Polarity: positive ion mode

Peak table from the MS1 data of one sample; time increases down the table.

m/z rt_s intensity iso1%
115.970 727 2.6e1 -
454.300 727 2.9e1 -
128.954 727 2.3e1 -
336.303 727 1.7e1 -
101.009 727 8.1e0 -
415.317 728 2.4e1 -
171.992 728 7.1e0 -
468.391 728 9.1e0 -
111.921 728 5.4e0 -
141.470 728 2.0e0 -
445.324 729 2.1e1 29
138.989 729 9.1e0 -
350.321 729 8.1e0 -
114.969 729 5.1e0 -
103.965 729 4.1e0 -
105.965 729 3.3e0 -
396.347 729 2.6e1 -
102.509 729 7.1e0 -
157.999 730 8.5e0 -
111.683 730 2.0e0 -
115.967 731 2.2e1 -
523.368 731 2.0e1 -
101.511 731 8.1e0 -
160.982 731 4.1e0 -
497.352 732 3.6e1 -
440.370 732 2.4e1 -
415.308 732 1.6e1 -
156.991 732 8.1e0 -
159.972 732 1.2e1 -
114.018 732 5.1e0 -
295.884 732 3.0e0 -
109.028 732 3.0e0 -
275.643 732 2.0e0 -
243.889 733 1.1e1 -
195.997 733 5.1e0 -
336.324 733 1.1e1 -
185.998 733 5.1e0 -
149.957 733 5.1e0 -
140.999 734 2.4e1 -
454.296 734 1.8e1 -
